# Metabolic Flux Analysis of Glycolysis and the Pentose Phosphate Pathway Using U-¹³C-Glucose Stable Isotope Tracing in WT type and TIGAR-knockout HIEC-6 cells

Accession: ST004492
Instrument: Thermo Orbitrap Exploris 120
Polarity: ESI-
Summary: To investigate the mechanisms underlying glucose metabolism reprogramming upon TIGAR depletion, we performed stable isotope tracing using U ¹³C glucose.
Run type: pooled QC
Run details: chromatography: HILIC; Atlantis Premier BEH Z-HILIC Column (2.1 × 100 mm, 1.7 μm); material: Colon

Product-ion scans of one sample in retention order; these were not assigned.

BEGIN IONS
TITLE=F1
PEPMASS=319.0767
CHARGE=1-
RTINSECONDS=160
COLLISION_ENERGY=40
148.0439 100
202.0788 37
203.0870 35
319.0768 17
201.0720 11
100.0407 5
59.0143 1
116.9285 1
51.9044 1
66.9928 1
END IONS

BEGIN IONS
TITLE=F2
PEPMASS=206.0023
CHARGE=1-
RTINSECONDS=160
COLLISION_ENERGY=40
202.0788 100
203.0871 97
148.0439 70
201.0713 41
206.0025 14
149.9204 6
100.0403 5
115.9558 4
202.9784 4
104.9320 3
96.9360 3
63.9390 3
END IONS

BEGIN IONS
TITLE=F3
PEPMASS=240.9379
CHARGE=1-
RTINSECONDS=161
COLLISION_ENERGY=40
202.0788 100
203.0868 99
59.0140 33
181.9251 33
201.0720 31
125.8748 23
119.9061 15
225.0264 14
139.8909 9
197.1555 8
93.9028 6
137.8920 5
135.9374 4
125.8922 3
END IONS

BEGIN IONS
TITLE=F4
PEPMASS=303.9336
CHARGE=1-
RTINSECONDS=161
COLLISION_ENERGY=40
202.0788 100
61.9884 99
203.0868 99
110.9053 66
201.0719 36
100.9337 32
116.9289 13
106.9189 11
303.9346 8
181.9253 7
267.9929 7
128.0719 4
267.7519 3
END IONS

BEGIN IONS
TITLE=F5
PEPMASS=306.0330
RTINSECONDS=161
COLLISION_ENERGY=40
203.0866 100
202.0788 96
306.0326 34
201.0712 31
61.9884 30
148.0435 22
112.9023 15
110.9055 5
59.0699 3
58.9961 3
END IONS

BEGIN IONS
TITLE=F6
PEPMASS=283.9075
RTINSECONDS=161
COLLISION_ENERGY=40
202.0788 100
203.0870 92
247.9312 32
201.0716 31
283.9083 20
148.0440 18
245.9346 14
265.9405 8
72.0096 4
169.9001 3
182.8590 3
254.9231 3
END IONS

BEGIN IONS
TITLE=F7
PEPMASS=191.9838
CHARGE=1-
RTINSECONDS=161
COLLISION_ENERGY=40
59.0138 100
132.9706 13
176.9606 10
90.9603 6
END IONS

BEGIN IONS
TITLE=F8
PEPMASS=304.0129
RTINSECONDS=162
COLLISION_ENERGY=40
61.9884 100
202.0788 80
203.0872 77
110.9054 76
100.9339 31
201.0721 30
116.9287 24
304.0126 15
106.9189 11
267.9931 9
128.0724 7
181.9249 7
139.9451 4
125.8750 4
END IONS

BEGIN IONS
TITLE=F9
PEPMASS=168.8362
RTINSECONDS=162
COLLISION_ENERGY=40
168.8363 100
94.9108 5
70.7701 5
END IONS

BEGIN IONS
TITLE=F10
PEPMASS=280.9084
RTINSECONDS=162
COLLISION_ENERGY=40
202.0788 100
203.0868 91
183.9217 31
201.0722 28
280.9088 20
242.9352 17
260.9466 14
127.8718 10
141.8873 7
121.9031 4
99.0180 4
END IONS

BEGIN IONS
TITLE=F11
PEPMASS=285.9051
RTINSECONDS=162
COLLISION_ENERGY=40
202.0788 100
203.0874 97
201.0720 38
249.9301 25
285.9056 20
148.0444 10
247.9305 10
267.9406 7
204.0887 5
139.1090 4
61.9886 4
103.0509 4
END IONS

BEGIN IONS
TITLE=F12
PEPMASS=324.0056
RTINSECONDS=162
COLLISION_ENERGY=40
203.0871 100
202.0788 99
201.0716 36
204.9718 19
163.9454 16
119.9556 10
203.9639 9
148.9220 9
263.9851 8
104.9316 7
59.0141 7
159.9745 6
203.0489 5
END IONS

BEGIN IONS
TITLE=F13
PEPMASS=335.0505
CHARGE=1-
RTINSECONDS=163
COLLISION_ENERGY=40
202.0788 100
203.0864 96
148.0439 44
201.0717 39
202.0560 8
272.7824 4
END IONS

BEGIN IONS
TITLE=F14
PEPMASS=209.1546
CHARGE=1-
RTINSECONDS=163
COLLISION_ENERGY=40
202.0788 100
203.0868 94
209.1546 42
201.0711 40
68.0092 4
165.9682 4
159.8231 3
END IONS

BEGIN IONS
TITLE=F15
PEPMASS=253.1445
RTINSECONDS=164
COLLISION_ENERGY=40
202.0788 100
203.0864 94
201.0714 38
209.1541 23
96.9606 5
202.1028 5
END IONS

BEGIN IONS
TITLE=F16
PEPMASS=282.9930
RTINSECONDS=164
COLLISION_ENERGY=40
202.0788 100
203.0870 93
201.0714 38
132.0007 4
58.9961 4
78.9589 4
END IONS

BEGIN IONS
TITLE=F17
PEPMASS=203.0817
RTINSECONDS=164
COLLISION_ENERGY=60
201.0720 100
59.0139 84
116.0510 23
END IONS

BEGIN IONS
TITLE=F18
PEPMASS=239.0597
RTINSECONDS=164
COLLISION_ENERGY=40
223.0287 100
202.0788 81
203.0871 79
59.0139 60
116.9287 54
194.9061 38
201.0716 31
142.9255 12
61.9886 12
91.0223 12
176.8959 8
74.9909 6
220.9043 5
117.9284 4
END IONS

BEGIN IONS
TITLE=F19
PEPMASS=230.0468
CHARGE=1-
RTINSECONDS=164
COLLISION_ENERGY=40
148.0438 100
202.0788 73
203.0869 73
201.0718 23
100.0406 6
59.0140 4
203.0520 2
230.0463 2
END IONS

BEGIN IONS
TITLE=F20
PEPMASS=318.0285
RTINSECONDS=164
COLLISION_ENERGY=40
116.9287 100
203.0870 88
202.0788 85
318.0294 65
201.0716 32
100.9337 21
251.9964 17
59.0140 14
238.0186 11
236.0036 6
99.9263 6
235.9744 5
125.9655 5
170.9402 5
END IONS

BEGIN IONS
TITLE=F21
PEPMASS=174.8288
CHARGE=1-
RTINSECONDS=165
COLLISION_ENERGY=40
174.8284 100
108.9905 9
59.0143 9
156.9451 6
73.9103 5
116.9297 5
159.9445 4
END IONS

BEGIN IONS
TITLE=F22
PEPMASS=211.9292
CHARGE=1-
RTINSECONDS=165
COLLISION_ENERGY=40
202.0788 100
203.0872 92
201.0714 40
152.9154 14
59.0139 13
130.0881 11
108.9264 6
169.9090 5
185.9408 5
167.9279 4
167.9415 4
187.9207 4
202.9787 3
64.9705 2
END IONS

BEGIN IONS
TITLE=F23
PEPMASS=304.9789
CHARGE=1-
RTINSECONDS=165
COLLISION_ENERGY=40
202.0788 100
203.0868 92
201.0719 31
304.9789 11
162.9163 10
177.9040 5
85.0297 5
59.0141 5
203.0517 3
218.9420 3
END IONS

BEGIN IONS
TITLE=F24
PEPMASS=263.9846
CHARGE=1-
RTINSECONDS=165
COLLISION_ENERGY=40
202.0788 100
203.0869 99
201.0716 36
148.9217 3
163.9452 3
END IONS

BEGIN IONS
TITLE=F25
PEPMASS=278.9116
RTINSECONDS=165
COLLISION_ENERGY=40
203.0865 100
202.0788 100
201.0714 39
183.9232 6
181.9255 5
258.9474 4
278.9126 4
260.9457 3
201.0336 3
242.9343 3
75.0015 3
118.1552 2
139.8896 2
261.1835 2
END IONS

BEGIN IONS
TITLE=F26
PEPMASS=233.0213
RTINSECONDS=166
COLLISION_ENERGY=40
203.0870 100
202.0788 94
61.9884 46
201.0715 34
202.9777 5
100.9545 4
188.8798 3
202.0587 3
160.8921 2
END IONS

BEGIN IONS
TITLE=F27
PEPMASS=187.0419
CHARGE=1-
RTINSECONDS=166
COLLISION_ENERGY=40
187.0419 100
115.0208 87
71.0139 4
END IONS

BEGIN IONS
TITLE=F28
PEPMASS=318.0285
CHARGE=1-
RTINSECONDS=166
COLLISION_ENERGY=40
203.0867 100
202.0788 95
117.9286 56
116.9287 52
201.0715 39
252.9994 17
101.9337 11
100.9339 9
239.0199 9
283.0097 8
237.0042 6
209.0086 6
100.9262 4
102.9495 4
END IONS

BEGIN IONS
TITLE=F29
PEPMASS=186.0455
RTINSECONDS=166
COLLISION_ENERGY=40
186.0454 100
114.0244 86
71.0138 4
115.0207 4
END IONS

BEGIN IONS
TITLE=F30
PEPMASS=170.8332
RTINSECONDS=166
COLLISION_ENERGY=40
89.0244 100
170.8334 38
129.0044 4
66.0099 3
87.0091 2
114.9353 1
END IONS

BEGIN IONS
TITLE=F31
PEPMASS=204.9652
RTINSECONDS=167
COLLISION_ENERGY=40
203.0869 100
100.9543 99
202.0788 95
201.0714 36
104.9494 9
144.9445 8
204.9657 7
116.9496 6
89.9256 3
59.0140 3
203.0512 3
90.0289 3
202.9786 2
74.9388 2
END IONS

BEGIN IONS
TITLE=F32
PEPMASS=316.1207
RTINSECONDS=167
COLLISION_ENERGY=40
226.0890 100
89.0243 56
202.0788 53
203.0865 49
201.0714 22
114.9336 11
316.1203 7
172.0793 6
98.9391 3
71.0138 3
116.9289 2
203.0511 2
226.0640 2
241.9766 1
END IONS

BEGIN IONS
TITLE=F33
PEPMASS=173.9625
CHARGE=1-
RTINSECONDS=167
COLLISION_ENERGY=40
61.9884 100
89.0246 8
92.0344 2
127.8890 2
85.9289 2
126.9468 1
99.9262 1
END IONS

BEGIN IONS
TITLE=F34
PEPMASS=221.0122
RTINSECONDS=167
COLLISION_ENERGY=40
148.9913 100
221.0124 83
203.0868 67
202.0788 64
201.0717 24
130.9806 18
80.9168 13
94.9808 4
59.0139 3
89.0246 3
167.0016 3
179.1517 3
203.0489 3
201.0373 3
END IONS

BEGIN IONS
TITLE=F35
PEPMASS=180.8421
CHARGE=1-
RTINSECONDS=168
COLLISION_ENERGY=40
180.8423 100
99.9259 30
120.9000 9
80.9169 5
78.9191 2
89.0248 1
END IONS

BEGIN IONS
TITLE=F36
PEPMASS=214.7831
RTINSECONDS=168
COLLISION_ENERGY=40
78.9189 100
214.7833 94
203.0870 93
202.0788 92
80.9169 81
126.9302 58
201.0711 33
61.9884 12
142.9255 9
END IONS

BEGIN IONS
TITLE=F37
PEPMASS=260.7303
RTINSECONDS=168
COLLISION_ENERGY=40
203.0869 100
202.0788 94
260.7307 50
80.9169 50
78.9188 37
201.0715 35
89.0246 8
201.0262 5
199.0105 3
129.0055 3
171.0154 3
END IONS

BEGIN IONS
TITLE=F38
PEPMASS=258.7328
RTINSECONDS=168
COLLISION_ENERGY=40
202.0788 100
203.0868 94
258.7325 49
78.9188 47
201.0709 34
80.9168 31
201.0388 6
80.9221 4
148.9556 3
202.9765 3
221.9178 3
END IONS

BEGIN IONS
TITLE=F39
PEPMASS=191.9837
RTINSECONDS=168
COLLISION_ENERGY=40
59.0138 100
176.9618 17
89.0244 9
END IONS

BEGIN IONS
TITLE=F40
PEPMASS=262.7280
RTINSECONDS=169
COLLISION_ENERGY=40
202.0788 100
203.0871 98
201.0713 45
80.9170 26
262.7282 24
78.9189 13
202.0539 3
202.9799 3
167.2110 3
76.9478 3
END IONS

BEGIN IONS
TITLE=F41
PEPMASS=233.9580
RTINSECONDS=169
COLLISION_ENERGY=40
203.0869 100
202.0788 96
201.0717 32
145.9417 13
161.9732 11
101.9523 8
87.0089 5
59.0138 5
89.0246 4
161.8951 3
80.9170 3
202.9763 3
END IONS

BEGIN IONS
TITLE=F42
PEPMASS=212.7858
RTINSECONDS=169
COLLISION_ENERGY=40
203.0869 100
202.0788 94
78.9190 76
201.0719 36
212.7860 35
201.0387 6
186.9341 3
END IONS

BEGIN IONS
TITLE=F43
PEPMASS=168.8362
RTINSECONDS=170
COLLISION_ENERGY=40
168.8364 100
100.2296 4
65.0399 4
75.4791 4
84.3649 3
END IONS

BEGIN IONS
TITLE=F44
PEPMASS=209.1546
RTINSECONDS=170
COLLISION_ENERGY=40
202.0788 100
203.0868 92
201.0718 28
209.1555 23
162.9450 8
104.9476 6
90.9240 4
89.0246 4
96.9701 4
90.9604 3
120.0864 3
201.0381 3
132.9703 3
80.9170 3
END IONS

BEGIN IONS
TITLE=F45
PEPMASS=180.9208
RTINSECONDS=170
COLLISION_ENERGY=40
120.8996 100
99.9260 29
180.9203 12
53.0178 8
END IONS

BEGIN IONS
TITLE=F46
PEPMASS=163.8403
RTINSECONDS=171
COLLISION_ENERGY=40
163.8406 100
147.0450 69
72.0094 23
91.0548 11
78.9188 10
61.9884 8
END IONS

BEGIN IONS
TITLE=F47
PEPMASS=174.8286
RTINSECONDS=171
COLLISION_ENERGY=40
174.8284 100
61.9885 19
89.0246 19
108.9910 12
62.9860 8
59.0142 7
71.8876 7
END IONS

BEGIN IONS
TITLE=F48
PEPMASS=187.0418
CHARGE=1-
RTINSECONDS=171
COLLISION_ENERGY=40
187.0418 100
115.0207 80
71.0137 4
END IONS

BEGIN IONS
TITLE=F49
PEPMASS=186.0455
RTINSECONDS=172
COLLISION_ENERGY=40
186.0455 100
114.0244 83
71.0139 3
115.0211 3
96.0153 1
END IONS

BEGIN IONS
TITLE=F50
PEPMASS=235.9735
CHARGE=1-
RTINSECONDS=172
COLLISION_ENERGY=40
59.0139 100
203.0865 28
202.0788 25
116.9288 14
201.0715 10
60.0171 7
133.9677 5
177.9585 4
89.9783 3
202.0565 2
102.9503 2
192.9835 2
176.9501 1
89.0244 1
END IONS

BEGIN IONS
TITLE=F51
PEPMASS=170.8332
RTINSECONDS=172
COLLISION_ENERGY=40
89.0245 100
170.8333 66
129.0043 4
87.0084 2
59.0138 2
63.8912 1
END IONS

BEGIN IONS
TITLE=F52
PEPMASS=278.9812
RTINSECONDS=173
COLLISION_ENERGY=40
203.0873 100
202.0788 99
201.0717 36
100.9337 23
154.9446 8
242.9604 8
116.9290 4
212.9511 4
115.9210 4
202.9775 3
241.1796 3
182.9375 3
201.8907 2
165.9277 2
END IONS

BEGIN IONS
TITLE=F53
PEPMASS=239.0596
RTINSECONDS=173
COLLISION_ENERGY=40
202.0788 100
203.0871 92
223.0285 75
59.0139 47
201.0714 39
116.9285 14
194.9067 11
91.0224 9
61.9885 7
142.9250 5
202.1030 4
74.9906 4
135.9671 3
149.0106 3
END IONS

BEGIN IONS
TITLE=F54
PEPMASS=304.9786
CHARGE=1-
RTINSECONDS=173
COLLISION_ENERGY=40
203.0869 100
202.0788 91
201.0714 28
304.9789 16
100.9336 8
162.9161 8
116.9288 7
59.0140 6
177.9028 5
141.0175 5
85.0294 4
202.1027 4
99.9264 4
203.0516 3
END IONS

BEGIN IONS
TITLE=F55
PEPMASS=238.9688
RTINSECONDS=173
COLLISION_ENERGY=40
202.0788 100
203.0870 97
223.0284 77
59.0139 57
201.0713 35
116.9284 17
194.9059 13
74.9911 8
61.9886 8
142.9251 6
91.0224 4
176.8940 4
149.0107 4
202.0535 3
END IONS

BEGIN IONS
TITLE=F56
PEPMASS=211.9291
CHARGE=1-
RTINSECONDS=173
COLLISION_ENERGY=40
203.0869 100
202.0788 98
201.0713 38
59.0138 19
152.9159 14
108.9263 8
167.9416 5
169.9104 5
167.9269 4
185.9401 4
130.0878 4
187.9212 4
86.0252 3
134.0563 3
END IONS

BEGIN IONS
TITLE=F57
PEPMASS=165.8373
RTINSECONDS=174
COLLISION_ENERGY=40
165.8372 100
79.9576 12
END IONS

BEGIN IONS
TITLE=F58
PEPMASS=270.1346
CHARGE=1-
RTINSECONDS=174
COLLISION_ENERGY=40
202.0788 100
203.0872 97
201.0716 34
270.1346 7
138.0696 4
183.0671 3
202.9789 3
60.0776 2
END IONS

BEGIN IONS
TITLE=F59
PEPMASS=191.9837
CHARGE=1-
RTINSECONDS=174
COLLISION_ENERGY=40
59.0139 100
132.9704 13
176.9615 10
134.8588 5
END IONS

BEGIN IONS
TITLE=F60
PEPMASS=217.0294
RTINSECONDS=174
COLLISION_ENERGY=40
59.0138 100
174.9925 31
202.0788 26
203.0866 25
201.0712 9
199.8505 4
116.9284 3
132.9817 3
89.0245 2
80.9167 2
78.9186 1
61.9885 1
END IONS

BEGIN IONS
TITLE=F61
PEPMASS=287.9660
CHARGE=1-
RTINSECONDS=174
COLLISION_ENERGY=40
203.0869 100
202.0788 93
201.0715 35
59.0140 8
205.9639 5
202.9782 4
203.0505 3
145.9420 3
END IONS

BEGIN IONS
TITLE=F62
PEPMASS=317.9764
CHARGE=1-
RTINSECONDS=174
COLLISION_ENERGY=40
203.0871 100
202.0788 96
201.0717 40
59.0138 14
235.9743 9
202.9768 3
219.0837 3
147.0706 3
203.0516 3
147.9570 3
116.1210 2
66.9889 2
257.1117 2
100.1181 2
END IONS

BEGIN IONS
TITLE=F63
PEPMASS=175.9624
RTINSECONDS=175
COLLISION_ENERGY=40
87.9831 100
59.0140 92
131.9727 81
124.8787 47
150.9042 42
66.0187 40
END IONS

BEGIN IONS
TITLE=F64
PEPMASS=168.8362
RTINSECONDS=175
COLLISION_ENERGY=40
168.8364 100
66.9612 3
56.8469 3
97.1451 3
END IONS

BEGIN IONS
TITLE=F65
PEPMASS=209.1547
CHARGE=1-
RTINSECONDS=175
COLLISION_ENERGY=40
202.0788 100
203.0871 94
201.0713 37
209.1551 19
202.9776 4
203.0515 3
122.8922 2
202.0571 2
END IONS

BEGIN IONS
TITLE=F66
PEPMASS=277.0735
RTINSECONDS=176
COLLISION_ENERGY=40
202.0788 100
203.0869 95
201.0720 36
187.0424 13
115.0212 9
277.0738 8
157.0317 3
89.0242 2
72.0948 2
207.2005 2
END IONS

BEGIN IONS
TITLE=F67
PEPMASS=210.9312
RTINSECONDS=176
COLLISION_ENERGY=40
203.0868 100
202.0788 99
201.0714 39
59.0140 8
107.9287 7
151.9184 6
167.1441 5
90.0718 3
203.0519 3
202.9779 2
58.8956 2
END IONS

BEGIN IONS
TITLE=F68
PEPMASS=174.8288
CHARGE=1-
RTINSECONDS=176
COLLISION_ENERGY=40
174.8285 100
59.0140 18
115.9550 13
108.9907 12
END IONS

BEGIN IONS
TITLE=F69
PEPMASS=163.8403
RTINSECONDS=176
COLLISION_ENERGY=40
163.8405 100
147.0453 69
72.0093 35
78.9193 9
57.0323 9
52.0281 8
125.0554 7
END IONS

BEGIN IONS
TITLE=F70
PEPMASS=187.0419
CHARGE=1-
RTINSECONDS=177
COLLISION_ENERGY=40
187.0422 100
115.0209 81
127.8746 4
169.9547 4
END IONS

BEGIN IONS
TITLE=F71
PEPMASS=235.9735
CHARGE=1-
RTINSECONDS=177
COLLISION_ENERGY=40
59.0139 100
202.0788 21
203.0870 21
116.9286 13
60.0172 8
201.0715 7
177.9582 5
133.9676 4
89.9781 3
192.9843 3
END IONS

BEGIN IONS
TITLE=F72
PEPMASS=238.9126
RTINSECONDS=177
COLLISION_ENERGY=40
203.0868 100
202.0788 98
223.0284 76
59.0138 62
201.0714 32
116.9285 23
194.9062 18
61.9885 8
142.9249 7
91.0224 7
176.8959 5
74.9908 5
202.9779 4
149.0098 3
END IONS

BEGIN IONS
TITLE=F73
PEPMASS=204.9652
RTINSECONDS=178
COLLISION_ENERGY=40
202.0788 100
203.0870 97
100.9542 50
201.0717 26
144.9442 7
104.9494 6
202.1029 4
116.9494 4
90.9335 3
160.9755 3
142.9259 3
102.9343 2
END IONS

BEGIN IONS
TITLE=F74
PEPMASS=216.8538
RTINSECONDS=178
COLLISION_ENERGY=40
59.0139 100
174.9926 32
202.0788 25
203.0872 24
201.0713 10
199.8508 7
116.9284 4
216.8546 4
132.9820 3
80.9168 2
61.9883 2
78.9189 2
END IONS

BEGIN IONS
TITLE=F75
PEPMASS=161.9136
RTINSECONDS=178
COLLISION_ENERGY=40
115.9208 100
117.9287 65
161.9132 21
143.9254 11
66.0099 7
120.0320 5
110.0357 3
END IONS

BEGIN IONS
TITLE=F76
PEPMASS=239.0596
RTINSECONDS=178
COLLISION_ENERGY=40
203.0869 100
202.0788 98
223.0284 70
59.0139 61
201.0715 37
116.9286 22
194.9055 16
61.9885 8
74.9910 6
176.8953 5
91.0224 5
203.0505 5
149.0095 3
135.9658 3
END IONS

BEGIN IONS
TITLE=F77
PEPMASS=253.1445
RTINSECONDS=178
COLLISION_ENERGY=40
203.0869 100
202.0788 98
201.0711 30
209.1552 11
202.1031 5
221.9093 3
203.0309 2
END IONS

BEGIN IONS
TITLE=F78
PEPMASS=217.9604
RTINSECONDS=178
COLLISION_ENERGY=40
202.0788 100
203.0872 98
201.0721 35
59.0139 24
114.9577 11
60.0175 11
171.8852 7
175.9965 6
200.8530 5
158.9474 5
203.0309 4
116.9290 4
125.8924 4
202.9764 4
END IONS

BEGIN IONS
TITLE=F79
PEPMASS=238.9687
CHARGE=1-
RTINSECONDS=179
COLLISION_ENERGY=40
203.0868 100
202.0788 100
223.0281 82
59.0138 67
201.0713 35
116.9285 25
194.9057 21
61.9884 9
91.0222 8
142.9253 7
176.8952 6
74.9911 4
135.9657 4
220.9008 4
END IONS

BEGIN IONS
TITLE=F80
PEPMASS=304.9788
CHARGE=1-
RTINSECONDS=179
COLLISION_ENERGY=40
202.0788 100
203.0868 94
201.0720 32
59.0139 13
304.9802 13
162.9165 6
141.0177 4
177.9032 3
218.9444 3
END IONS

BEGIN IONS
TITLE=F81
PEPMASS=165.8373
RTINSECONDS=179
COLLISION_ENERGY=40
165.8374 100
79.9577 15
61.9885 11
80.9168 9
117.0479 7
66.9907 7
END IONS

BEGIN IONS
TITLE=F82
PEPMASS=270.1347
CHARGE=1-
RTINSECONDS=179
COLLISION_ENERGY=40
202.0788 100
203.0870 96
201.0716 33
270.1353 5
139.0771 4
202.9793 3
157.1666 2
223.1346 2
202.0565 2
END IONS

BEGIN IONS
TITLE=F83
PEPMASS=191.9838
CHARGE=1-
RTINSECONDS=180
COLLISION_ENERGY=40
59.0138 100
132.9709 12
176.9603 9
58.4371 4
119.4614 4
END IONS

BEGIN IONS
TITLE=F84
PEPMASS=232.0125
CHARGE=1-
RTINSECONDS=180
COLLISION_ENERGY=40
203.0871 100
202.0788 98
201.0715 36
116.9495 11
59.0141 6
188.0228 6
98.9629 5
202.1031 4
142.9532 3
174.8922 2
201.9901 2
END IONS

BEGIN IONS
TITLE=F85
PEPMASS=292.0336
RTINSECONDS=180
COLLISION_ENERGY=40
203.0871 100
202.0788 92
201.0715 36
188.0225 12
116.9494 8
232.0137 7
203.0527 3
283.7033 2
202.0565 2
143.0488 2
233.8489 2
118.8444 2
END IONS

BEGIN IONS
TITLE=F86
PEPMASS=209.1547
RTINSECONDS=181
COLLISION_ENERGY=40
202.0788 100
203.0872 97
119.9058 46
209.1547 42
95.9183 36
201.0720 33
164.9762 19
93.9026 15
162.9602 14
94.9106 7
109.8981 7
202.1030 5
125.8932 4
137.8929 4
END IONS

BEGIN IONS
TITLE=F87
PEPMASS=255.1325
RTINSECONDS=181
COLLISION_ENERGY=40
116.0718 100
202.0788 49
203.0868 48
201.0718 17
255.1332 10
183.1396 2
198.9405 1
END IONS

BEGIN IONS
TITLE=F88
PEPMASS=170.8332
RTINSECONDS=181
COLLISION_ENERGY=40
170.8334 100
89.0244 44
66.0098 10
129.0050 6
96.9605 5
145.0270 4
END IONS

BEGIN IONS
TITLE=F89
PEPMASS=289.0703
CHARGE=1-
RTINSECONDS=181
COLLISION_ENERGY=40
202.0788 100
203.0869 99
201.0711 34
174.0074 9
245.0821 8
202.0142 7
116.0723 7
102.9341 6
192.0183 4
84.9468 3
90.9334 3
130.9401 3
205.9975 3
127.9892 3
END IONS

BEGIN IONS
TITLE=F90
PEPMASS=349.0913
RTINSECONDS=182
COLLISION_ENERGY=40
203.0868 100
202.0788 96
201.0710 30
289.0702 23
245.0806 15
116.0713 13
102.9337 7
174.0073 6
202.0138 6
130.9395 4
202.9785 4
205.9974 4
156.0069 4
192.0184 3
END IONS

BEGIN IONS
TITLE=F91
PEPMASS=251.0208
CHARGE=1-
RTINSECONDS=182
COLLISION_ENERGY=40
203.0869 100
202.0788 89
201.0710 32
79.9574 19
84.9907 11
106.9807 3
93.9778 2
202.0578 2
185.0885 2
END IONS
